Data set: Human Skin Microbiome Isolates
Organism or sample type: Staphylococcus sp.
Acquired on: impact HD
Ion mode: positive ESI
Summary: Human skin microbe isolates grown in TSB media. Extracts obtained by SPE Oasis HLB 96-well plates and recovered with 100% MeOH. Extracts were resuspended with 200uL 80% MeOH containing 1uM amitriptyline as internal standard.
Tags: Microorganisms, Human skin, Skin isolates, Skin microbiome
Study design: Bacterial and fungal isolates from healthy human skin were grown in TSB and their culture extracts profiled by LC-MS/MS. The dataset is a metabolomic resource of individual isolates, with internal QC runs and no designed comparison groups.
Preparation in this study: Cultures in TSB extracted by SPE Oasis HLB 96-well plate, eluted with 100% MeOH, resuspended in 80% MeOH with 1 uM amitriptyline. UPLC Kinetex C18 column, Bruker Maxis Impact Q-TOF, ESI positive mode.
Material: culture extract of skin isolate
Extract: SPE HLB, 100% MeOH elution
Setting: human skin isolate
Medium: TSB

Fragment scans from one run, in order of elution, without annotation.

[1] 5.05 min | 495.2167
495.2147 (100), 478.2135 (4), 475.2004 (3), 440.1546 (5), 439.1490 (16), 437.1825 (2), 374.1769 (2), 373.1736 (4), 318.1195 (3), 211.0598 (18), 195.0633 (5), 171.0524 (3), 154.9965 (2), 136.0490 (3), 129.0759 (4), 110.0416 (3), 106.0060 (10), 105.0035 (76)

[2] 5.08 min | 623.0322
623.0319 (76), 558.0146 (32), 541.0065 (9), 540.0035 (100), 477.9853 (36), 475.9901 (23), 457.9787 (6), 455.9823 (20), 415.9657 (14), 413.9703 (14), 393.9627 (24), 373.9552 (5), 353.9466 (5), 351.9504 (8), 331.9434 (12), 329.9471 (5), 289.9300 (7), 269.9223 (5)

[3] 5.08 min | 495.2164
495.2158 (100), 479.2149 (2), 478.2124 (6), 475.1971 (2), 440.1570 (5), 439.1516 (17), 422.1424 (2), 374.1829 (4), 373.1779 (4), 213.0607 (1), 212.0621 (1), 211.0596 (14), 195.0637 (3), 154.9930 (3), 126.9942 (1), 106.0067 (5), 105.0034 (61), 95.0185 (1)

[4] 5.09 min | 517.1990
517.1986 (100), 515.3666 (5), 263.1221 (1), 254.1360 (2), 226.0975 (1), 213.0339 (3), 171.0898 (2), 171.0460 (2), 169.1117 (2)

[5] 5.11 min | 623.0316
623.0312 (83), 558.0150 (33), 541.0056 (9), 540.0029 (100), 477.9848 (41), 475.9889 (24), 457.9788 (7), 455.9824 (18), 415.9656 (15), 413.9699 (14), 393.9630 (25), 353.9461 (6), 351.9508 (9), 331.9440 (14), 291.9250 (5), 290.9151 (5), 289.9307 (8), 125.9637 (5)

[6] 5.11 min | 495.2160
495.2154 (100), 493.2811 (2), 479.2143 (4), 478.2139 (5), 441.1483 (2), 440.1522 (6), 439.1504 (17), 374.1802 (4), 373.1750 (7), 213.0565 (2), 212.0624 (3), 211.0592 (19), 196.0669 (2), 195.0620 (4), 154.9922 (3), 136.0500 (2), 106.0079 (8), 105.0035 (76)

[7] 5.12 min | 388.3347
388.3364 (5), 271.2418 (2), 270.2370 (21), 269.2331 (100), 256.2206 (5), 255.2160 (22), 148.9874 (2)

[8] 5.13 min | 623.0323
623.0314 (77), 558.0146 (35), 541.0065 (10), 540.0035 (100), 477.9849 (43), 475.9889 (23), 457.9771 (7), 455.9824 (20), 415.9651 (16), 413.9703 (17), 393.9631 (26), 373.9574 (5), 353.9457 (5), 351.9502 (11), 331.9426 (15), 329.9463 (5), 289.9313 (10), 269.9214 (6)

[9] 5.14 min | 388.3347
388.3329 (6), 270.2369 (20), 269.2325 (100), 256.2208 (13), 255.2158 (68), 176.9859 (4), 148.9873 (4), 130.9723 (5), 84.0471 (3), 81.0348 (3)

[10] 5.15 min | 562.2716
559.3239 (5), 489.2188 (4), 482.3055 (6), 371.1982 (3), 285.2533 (4), 284.2538 (25), 283.2492 (100), 263.1244 (3), 244.0691 (5), 217.1117 (3), 197.1067 (5), 167.0577 (4), 164.1038 (3), 148.9860 (3), 130.9758 (7), 129.0748 (4), 120.0518 (3), 70.0287 (3)

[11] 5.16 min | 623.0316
623.0316 (79), 558.0150 (32), 541.0059 (10), 540.0042 (100), 477.9851 (39), 475.9900 (24), 457.9793 (6), 455.9825 (21), 415.9650 (15), 413.9713 (17), 395.9608 (5), 393.9641 (26), 351.9493 (11), 331.9430 (14), 290.9147 (5), 289.9304 (8), 269.9226 (6), 125.9645 (5)

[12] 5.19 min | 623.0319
623.0312 (79), 558.0143 (39), 541.0056 (9), 540.0034 (100), 477.9846 (38), 475.9891 (26), 457.9805 (7), 455.9813 (21), 415.9655 (15), 413.9704 (17), 395.9583 (5), 393.9626 (26), 353.9455 (5), 351.9502 (11), 349.9543 (5), 331.9440 (15), 289.9296 (9), 269.9229 (7)

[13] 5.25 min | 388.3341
388.3348 (10), 285.2564 (4), 284.2532 (17), 283.2493 (100), 150.0880 (6), 133.0816 (4), 132.0757 (56), 114.0626 (9), 88.0433 (6)

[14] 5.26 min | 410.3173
410.3176 (81), 295.2494 (13), 237.0970 (4), 217.1180 (4), 132.0755 (100), 130.9745 (5), 129.0733 (5), 128.9250 (4), 121.0730 (6), 107.0546 (4), 70.0299 (7)

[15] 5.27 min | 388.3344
388.3319 (14), 284.2522 (16), 283.2499 (100), 225.0263 (9), 223.0456 (3), 207.0126 (3), 150.0882 (6), 133.0793 (8), 132.0752 (71), 130.9751 (2), 114.0630 (7), 88.0452 (2), 70.0304 (3)

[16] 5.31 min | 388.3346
388.3334 (12), 299.0487 (12), 284.2539 (18), 283.2494 (100), 283.0164 (5), 281.0400 (8), 227.0174 (3), 226.0272 (6), 225.0260 (27), 223.0441 (10), 207.0127 (12), 176.9849 (4), 150.0881 (8), 133.0766 (5), 132.0747 (72), 114.0624 (9), 109.0724 (4), 88.0423 (3)

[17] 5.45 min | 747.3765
747.3790 (100), 745.4383 (4), 730.3680 (7), 691.3184 (4), 568.2667 (6), 519.2865 (3), 517.2734 (4), 462.2179 (4), 371.1591 (3), 263.1253 (5), 244.1100 (3), 195.0632 (3), 189.0649 (3), 70.0296 (3)

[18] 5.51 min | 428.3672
428.3661 (8), 311.2755 (5), 310.2709 (31), 309.2665 (100), 97.0695 (3), 95.0540 (3), 83.0532 (2)

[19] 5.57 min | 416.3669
416.3679 (6), 299.2717 (2), 298.2695 (24), 297.2662 (100), 283.2501 (10)

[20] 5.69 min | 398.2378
398.2372 (100), 311.2841 (5), 297.2617 (4), 283.2531 (13)

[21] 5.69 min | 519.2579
519.2589 (100), 517.3625 (2), 475.2970 (2), 439.3519 (7), 438.3494 (17), 419.2235 (3), 364.1644 (4), 363.1620 (8), 311.2807 (2), 308.0939 (3), 307.0963 (11), 251.0306 (4), 132.0742 (5)

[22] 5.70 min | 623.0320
623.0312 (78), 620.4420 (6), 619.4386 (5), 558.0138 (35), 541.0054 (9), 540.0029 (100), 477.9848 (39), 475.9892 (23), 457.9804 (7), 455.9830 (21), 415.9663 (14), 413.9695 (18), 393.9635 (27), 353.9438 (7), 351.9513 (9), 331.9432 (16), 289.9312 (9), 269.9227 (6)

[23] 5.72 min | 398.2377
398.2379 (100), 396.2195 (6), 283.2486 (22), 120.0565 (4)

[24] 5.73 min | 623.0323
623.0311 (77), 558.0144 (33), 541.0068 (9), 540.0035 (100), 477.9847 (42), 475.9887 (26), 457.9781 (7), 455.9823 (22), 415.9656 (14), 413.9702 (17), 393.9633 (25), 373.9565 (5), 351.9514 (9), 331.9437 (15), 329.9470 (5), 289.9300 (9), 287.9346 (5), 269.9230 (6)

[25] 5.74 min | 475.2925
419.2254 (4), 364.1652 (16), 363.1635 (55), 308.1012 (19), 307.0967 (81), 269.0437 (2), 252.0353 (14), 251.0307 (100), 147.0923 (3)

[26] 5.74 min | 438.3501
438.3494 (100), 323.2814 (3), 309.2658 (6), 229.1373 (11), 183.1279 (5), 133.0792 (3), 132.0758 (68), 129.0743 (7), 114.0636 (4), 70.0312 (5)

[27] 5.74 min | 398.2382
398.2368 (100), 283.2464 (27), 136.0475 (10)

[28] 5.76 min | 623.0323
623.0313 (83), 558.0148 (35), 541.0073 (10), 540.0032 (100), 477.9855 (43), 475.9896 (24), 457.9780 (6), 455.9824 (21), 415.9658 (15), 413.9695 (16), 393.9627 (26), 353.9456 (5), 351.9507 (9), 331.9421 (12), 290.9151 (5), 289.9301 (7), 287.9333 (5), 269.9234 (5)

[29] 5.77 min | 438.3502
438.3473 (95), 436.3021 (4), 435.2581 (4), 326.1967 (8), 323.2802 (7), 309.2636 (12), 229.1369 (18), 183.1305 (10), 133.0806 (7), 132.0748 (100), 86.0650 (6), 70.0305 (8)

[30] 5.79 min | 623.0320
623.0322 (81), 558.0150 (35), 541.0063 (11), 540.0039 (100), 477.9854 (39), 475.9890 (26), 457.9772 (8), 455.9824 (22), 415.9662 (15), 413.9709 (17), 393.9627 (25), 373.9549 (5), 351.9513 (9), 331.9421 (14), 290.9145 (5), 289.9299 (8), 287.9344 (5), 269.9227 (5)

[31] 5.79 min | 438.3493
438.3503 (100), 436.2924 (6), 309.2669 (25), 229.1365 (28), 195.0973 (5), 183.1268 (14), 133.0770 (9), 132.0753 (77), 129.0757 (10), 84.0488 (8), 70.0300 (10)

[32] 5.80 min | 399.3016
399.3004 (100), 311.2852 (5), 297.2683 (11), 283.2497 (22)

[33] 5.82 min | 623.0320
623.0319 (85), 558.0144 (34), 541.0070 (9), 540.0036 (100), 477.9852 (40), 475.9887 (26), 457.9791 (7), 455.9827 (22), 415.9647 (14), 413.9693 (17), 393.9630 (26), 373.9564 (5), 353.9461 (6), 351.9503 (11), 331.9434 (15), 291.9250 (5), 289.9316 (6), 125.9645 (5)

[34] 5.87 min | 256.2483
256.2478 (100), 148.9863 (4), 144.1135 (3), 130.0939 (6), 116.0797 (4), 102.0613 (16), 88.0434 (8)

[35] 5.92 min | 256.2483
256.2467 (100), 195.0899 (5), 121.0105 (5), 116.0785 (14), 102.0606 (10), 88.0435 (15), 81.0369 (9)

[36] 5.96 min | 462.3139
462.3145 (100), 459.3405 (7), 407.1932 (5), 350.1871 (13)

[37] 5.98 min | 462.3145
462.3149 (100), 459.3505 (8), 350.1831 (15), 299.0495 (5), 171.1153 (5)

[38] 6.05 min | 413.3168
413.3174 (100), 312.2848 (22), 311.2813 (80), 119.0568 (5)

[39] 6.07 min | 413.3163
413.3168 (15), 313.2857 (5), 312.2857 (21), 311.2840 (100), 119.0569 (5)

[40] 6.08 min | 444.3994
444.3995 (13), 326.3025 (16), 325.2978 (42), 313.2906 (2), 312.2870 (30), 311.2817 (100), 104.9622 (2)

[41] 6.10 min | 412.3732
412.3721 (5), 313.2902 (5), 312.2826 (20), 311.2815 (100), 81.0380 (4)

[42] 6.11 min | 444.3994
444.4023 (7), 326.3014 (3), 325.2996 (10), 313.2870 (4), 312.2857 (26), 311.2827 (100)

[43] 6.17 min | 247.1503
189.0900 (4), 165.0938 (13), 154.0480 (13), 148.0621 (16), 125.0593 (5), 124.0596 (100), 120.0526 (20), 107.0298 (7), 103.0260 (7), 83.0284 (9)

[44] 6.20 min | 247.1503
172.0921 (4), 165.0905 (9), 154.0479 (7), 148.0616 (34), 124.0593 (100), 120.0531 (22), 107.0289 (6), 98.0279 (6)

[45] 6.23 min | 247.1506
165.0900 (4), 154.0488 (13), 148.0616 (29), 125.0633 (5), 124.0591 (100), 120.0524 (11), 103.0233 (8), 98.0276 (6)

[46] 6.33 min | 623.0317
623.0324 (85), 558.0132 (33), 541.0086 (10), 540.0042 (100), 477.9846 (39), 475.9896 (24), 457.9773 (7), 455.9814 (22), 415.9674 (15), 413.9694 (16), 393.9628 (24), 373.9559 (5), 353.9444 (5), 351.9511 (9), 333.9391 (5), 331.9423 (15), 290.9133 (5), 289.9319 (6)

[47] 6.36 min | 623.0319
623.0313 (78), 558.0150 (32), 541.0050 (10), 540.0041 (100), 477.9851 (38), 475.9911 (24), 457.9789 (6), 455.9818 (21), 415.9657 (14), 413.9704 (16), 393.9631 (26), 353.9488 (5), 351.9516 (10), 333.9414 (5), 331.9433 (12), 291.9265 (5), 289.9316 (9), 269.9220 (6)

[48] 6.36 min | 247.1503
165.0891 (10), 154.0499 (6), 149.0673 (4), 148.0628 (29), 125.0618 (5), 124.0593 (100), 120.0526 (11), 107.0325 (5), 98.0278 (5)

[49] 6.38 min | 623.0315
623.0315 (83), 558.0147 (34), 541.0044 (9), 540.0037 (100), 477.9854 (41), 475.9889 (28), 457.9766 (7), 455.9823 (23), 415.9659 (16), 413.9705 (15), 393.9623 (25), 373.9550 (6), 351.9510 (9), 333.9381 (5), 331.9427 (17), 309.9397 (6), 290.9138 (6), 289.9302 (7)

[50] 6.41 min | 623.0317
623.0317 (88), 558.0151 (35), 541.0073 (11), 540.0037 (100), 477.9848 (41), 475.9901 (24), 457.9767 (6), 455.9835 (24), 415.9659 (15), 413.9705 (12), 395.9583 (6), 393.9630 (23), 373.9543 (6), 351.9509 (10), 331.9418 (13), 290.9132 (6), 289.9307 (8), 269.9219 (5)

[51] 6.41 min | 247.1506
165.0896 (6), 154.0473 (8), 148.0619 (28), 125.0627 (6), 124.0597 (100), 120.0530 (12), 107.0299 (7), 70.0286 (4)

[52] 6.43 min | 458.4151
458.4135 (11), 401.2130 (4), 341.3181 (5), 340.3196 (22), 339.3147 (100), 184.8648 (4), 95.0540 (5)

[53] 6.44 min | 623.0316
623.0323 (81), 558.0151 (32), 541.0072 (10), 540.0040 (100), 478.9821 (5), 477.9849 (37), 475.9897 (25), 457.9759 (6), 455.9828 (21), 415.9665 (15), 413.9695 (14), 393.9639 (27), 353.9459 (6), 351.9496 (11), 333.9410 (5), 331.9441 (14), 289.9308 (9), 269.9229 (5)

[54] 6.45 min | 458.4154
458.4149 (10), 401.2115 (5), 345.1516 (4), 341.3271 (3), 340.3191 (28), 339.3168 (100), 184.8681 (4), 179.0482 (3)

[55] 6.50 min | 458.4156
458.4206 (13), 348.1758 (3), 340.3187 (23), 339.3152 (100), 184.8697 (5)

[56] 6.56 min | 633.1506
633.1495 (100), 631.4864 (3), 631.4426 (4), 357.0640 (2), 356.0594 (2), 355.0594 (2), 325.1526 (2), 301.0502 (2), 283.0339 (2), 225.0226 (2)

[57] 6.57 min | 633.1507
633.1497 (100), 631.4913 (3), 631.4398 (2), 357.0599 (5), 356.0623 (3), 355.0632 (2), 301.0473 (2), 300.0465 (2), 299.0522 (2), 226.0462 (2), 209.1012 (2)

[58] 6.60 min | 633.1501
633.1497 (100), 631.4887 (10), 631.4379 (3), 631.3296 (5), 571.4692 (2), 459.3437 (3), 358.0618 (2), 357.0528 (4), 356.0646 (4), 335.1753 (3), 329.2339 (8), 286.9904 (3), 225.0280 (3), 224.0522 (3), 193.0618 (4)

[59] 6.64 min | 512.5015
512.5024 (63), 510.2406 (5), 312.2842 (6), 284.2533 (23), 283.2494 (94), 274.2661 (9), 267.1027 (6), 257.2515 (23), 256.2477 (100), 228.2153 (8), 197.0591 (7), 184.8682 (7), 163.0510 (6), 104.9614 (7)

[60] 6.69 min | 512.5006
512.5009 (47), 510.3412 (8), 509.2523 (5), 367.1615 (6), 311.2847 (15), 284.2525 (34), 283.2509 (67), 257.2524 (23), 256.2482 (100), 228.2157 (6), 88.0468 (6)
